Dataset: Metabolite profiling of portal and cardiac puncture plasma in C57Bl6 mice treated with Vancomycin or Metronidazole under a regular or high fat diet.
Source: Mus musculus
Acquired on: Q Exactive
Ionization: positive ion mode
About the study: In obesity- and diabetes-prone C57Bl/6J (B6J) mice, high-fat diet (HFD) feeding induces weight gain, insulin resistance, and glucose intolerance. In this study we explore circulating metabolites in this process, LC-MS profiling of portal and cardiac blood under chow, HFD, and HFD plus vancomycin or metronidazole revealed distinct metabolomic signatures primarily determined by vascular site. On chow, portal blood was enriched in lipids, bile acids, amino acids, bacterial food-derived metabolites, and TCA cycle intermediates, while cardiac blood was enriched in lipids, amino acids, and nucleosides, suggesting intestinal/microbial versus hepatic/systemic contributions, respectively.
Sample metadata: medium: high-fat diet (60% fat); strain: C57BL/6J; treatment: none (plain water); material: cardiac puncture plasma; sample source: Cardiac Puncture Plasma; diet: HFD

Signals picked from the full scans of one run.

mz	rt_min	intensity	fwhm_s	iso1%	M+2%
163.132	6.08	6.4e5	73	-	-
171.185	6.08	2.3e5	8	-	-
246.093	6.08	1.9e5	2	-	-
228.267	6.09	4.1e5	3	19	-
319.220	6.09	3.3e5	7	-	-
250.078	6.09	1.9e6	5	10	-
202.052	6.09	7.1e5	3	8	-
420.175	6.09	3.2e5	3	-	-
295.285	6.09	2.6e5	2	-	-
183.091	6.09	2.0e5	4	-	-
266.052	6.09	2.0e5	4	-	-
135.101	6.10	2.3e5	62	-	-
432.277	6.10	1.4e6	5	-	-
300.197	6.11	1.2e6	3	20	6
430.227	6.11	1.0e6	3	22	-
141.000	6.11	3.2e5	8	-	-
228.096	6.12	1.6e6	4	10	-
628.324	6.12	5.0e5	4	30	4
433.281	6.12	2.8e5	4	20	-
173.106	6.12	1.4e6	2	-	-
131.162	6.12	1.2e6	1	-	-
274.089	6.13	8.4e5	4	14	5
300.287	6.13	3.7e5	5	26	-
477.168	6.13	3.7e5	3	20	-
173.106	6.14	1.8e6	2	10	-
516.299	6.14	1.4e6	6	-	-
206.080	6.14	3.1e5	4	16	-
136.075	6.14	2.3e5	4	11	-
521.254	6.14	2.2e5	6	28	-
245.088	6.15	3.8e5	5	-	-
124.086	6.16	5.1e5	24	-	-
517.302	6.16	3.8e5	5	22	-
173.077	6.16	3.5e5	5	-	-
276.197	6.16	2.3e5	3	15	-
144.981	6.17	2.4e6	10	-	-
146.980	6.17	1.3e6	21	-	-
102.127	6.17	8.1e5	28	-	-
124.075	6.17	4.6e5	3	-	-
187.143	6.17	3.6e5	3	-	-
292.225	6.17	2.5e5	3	-	-
150.057	6.17	3.2e6	4	-	-
231.115	6.17	7.2e5	57	12	-
264.078	6.17	4.7e5	3	-	-
275.185	6.17	1.8e5	2	-	-
101.070	6.17	4.6e5	9	-	-
274.181	6.18	1.1e6	3	-	-
86.060	6.18	7.9e5	3	-	-
151.061	6.18	2.7e5	3	-	-
127.072	6.19	2.6e5	2	-	-
353.097	6.19	2.6e5	1	-	-
343.121	6.19	1.5e6	2	-	-
255.078	6.19	1.4e6	2	-	-
232.062	6.19	1.2e6	3	-	-
474.203	6.19	7.3e5	2	-	-
354.135	6.19	7.0e5	1	-	-
204.011	6.19	6.8e5	1	-	-
369.381	6.19	6.8e5	3	-	-
365.103	6.19	5.7e5	2	-	-
247.079	6.19	4.9e5	1	-	-
91.053	6.19	2.9e5	1	-	-
659.476	6.19	2.1e5	2	-	-
189.122	6.20	1.2e6	3	-	-
105.064	6.20	6.8e5	2	-	-
77.037	6.20	6.7e5	1	-	-
253.116	6.20	1.2e6	2	-	-
230.043	6.21	1.7e6	2	-	-
78.045	6.21	1.9e6	1	-	-
77.037	6.21	1.3e6	2	-	-
123.060	6.22	1.7e6	1	-	-
227.058	6.23	2.8e6	4	-	-
105.064	6.23	2.2e6	2	-	-
144.080	6.23	2.2e6	4	-	-
77.038	6.23	2.1e6	1	-	-
246.071	6.23	1.0e6	3	-	-
120.056	6.23	9.7e5	2	-	-
131.060	6.23	8.7e5	2	-	-
91.053	6.24	8.7e5	4	-	-
126.065	6.25	9.6e5	3	-	-
160.097	6.25	8.4e5	3	-	-
160.038	6.25	2.2e6	3	-	-
208.043	6.25	1.8e6	5	-	-
159.979	6.25	9.6e5	3	-	-
282.061	6.25	9.2e5	3	-	-
160.039	6.25	1.1e6	4	-	-
207.055	6.26	2.7e6	4	-	-
78.045	6.26	9.7e5	2	-	-
103.053	6.26	2.9e6	2	-	-
408.349	6.26	1.0e6	4	-	-
640.167	6.27	1.5e6	3	-	-
360.072	6.28	1.1e6	1	-	-
216.084	6.28	1.1e6	11	-	-
108.011	6.29	2.7e6	4	-	-
523.045	6.29	1.5e6	3	-	-
124.086	6.29	6.7e5	1	-	-
626.075	6.29	3.1e6	2	16	-
376.049	6.29	3.0e6	3	-	-
167.048	6.29	2.8e6	3	-	-
130.158	6.29	1.1e6	8	-	-
83.060	6.29	6.7e5	11	-	-
127.019	6.30	1.3e6	4	-	-
143.048	6.30	9.4e5	2	-	-
503.058	6.30	8.0e5	2	-	-
333.124	6.30	6.2e5	3	-	-
502.065	6.30	5.6e5	2	-	-
378.044	6.30	5.0e5	2	-	-
466.326	6.30	4.5e5	1	-	-
252.033	6.30	4.3e5	1	-	-
751.086	6.30	2.2e5	1	-	-
398.030	6.30	1.7e6	3	-	-
171.185	6.30	3.5e5	6	-	-
400.026	6.30	1.8e5	2	-	-
127.021	6.31	2.2e6	4	-	-
319.109	6.31	4.6e5	2	-	-
467.295	6.31	3.1e5	3	-	-
129.020	6.31	3.0e5	2	-	-
278.210	6.31	2.9e5	1	-	-
273.017	6.31	6.6e5	4	-	-
127.027	6.31	3.0e5	2	-	-
247.080	6.31	2.7e5	2	-	-
464.310	6.31	2.1e5	2	-	-
152.106	6.32	2.6e6	3	12	-
278.123	6.32	3.9e5	2	-	-
334.116	6.32	3.0e5	2	-	-
80.020	6.32	2.5e5	5	-	-
503.293	6.32	1.2e6	3	15	-
163.132	6.32	6.7e5	20	-	-
286.272	6.32	5.6e5	3	-	-
145.169	6.32	1.8e5	3	-	-
195.122	6.33	1.1e6	17	-	-
198.184	6.33	5.0e5	18	-	-
341.081	6.33	2.8e5	2	-	-
199.041	6.33	2.7e5	3	-	-
87.055	6.33	2.1e5	4	-	-
146.153	6.33	2.3e5	3	-	-
111.091	6.33	1.9e5	5	-	-
189.030	6.33	1.8e5	3	-	-
169.985	6.33	9.5e5	3	-	-
457.310	6.33	2.9e5	3	49	-
100.075	6.33	2.5e5	5	-	-
128.070	6.33	2.1e5	2	-	-
331.121	6.33	2.0e5	2	-	-
257.093	6.34	5.3e5	3	-	-
139.122	6.34	2.4e5	5	-	-
230.063	6.34	2.3e5	5	-	-
256.174	6.34	2.1e5	6	-	-
388.130	6.34	1.9e5	2	-	-
175.107	6.34	1.9e5	2	-	-
81.017	6.34	1.3e6	17	-	-
476.304	6.34	1.3e6	4	-	-
102.127	6.34	1.1e6	4	9	-
144.981	6.34	9.8e5	17	-	-
173.164	6.34	9.3e5	3	-	-
451.087	6.34	5.4e5	3	27	-
141.065	6.34	3.0e5	3	-	-
142.158	6.34	2.7e5	3	-	-
240.179	6.34	2.4e5	3	-	-
100.111	6.34	2.0e5	6	-	-
123.091	6.34	2.0e5	7	-	-
114.091	6.34	1.9e5	6	-	-
146.980	6.35	6.5e5	6	-	-
438.295	6.35	5.6e5	3	24	-
132.101	6.35	4.7e5	3	-	-
605.919	6.35	2.3e5	3	68	-
313.319	6.35	1.9e5	2	-	-
327.065	6.35	2.6e6	4	11	-
423.269	6.35	7.4e5	3	30	-
151.096	6.35	6.0e5	17	-	-
239.147	6.35	4.8e5	17	-	-
141.000	6.36	4.2e5	5	-	-
477.307	6.36	3.2e5	4	-	-
220.107	6.36	2.8e5	3	-	-
202.040	6.37	9.8e5	4	-	-
548.272	6.37	4.4e5	3	36	-
255.078	6.37	3.8e5	3	-	-
349.119	6.37	3.1e5	3	-	-
130.060	6.37	1.8e5	5	-	-
455.331	6.38	2.6e5	2	-	-
500.272	6.38	2.0e5	3	-	-
126.054	6.38	1.9e5	6	-	-
481.259	6.38	1.9e5	3	-	-
560.324	6.39	1.8e6	6	29	10
104.061	6.39	8.7e5	5	14	-
565.279	6.39	6.6e5	4	-	-
122.096	6.39	3.7e5	11	-	-
318.074	6.39	2.1e5	1	-	-
544.167	6.39	2.0e5	1	-	-
296.093	6.39	5.1e5	3	32	-
524.272	6.39	4.5e5	4	-	-
227.055	6.39	3.6e5	4	-	-
103.053	6.39	3.3e5	5	-	-
627.125	6.39	2.0e5	3	-	-
514.611	6.40	2.8e5	2	45	-
294.088	6.40	2.7e5	2	-	-
683.364	6.40	1.8e5	2	-	-
425.078	6.40	2.2e6	4	20	11
121.064	6.40	8.1e5	3	-	-
504.304	6.40	6.6e5	3	31	-
220.062	6.40	2.2e5	3	-	-
138.091	6.41	5.8e5	4	-	-
262.062	6.41	2.8e5	2	-	-
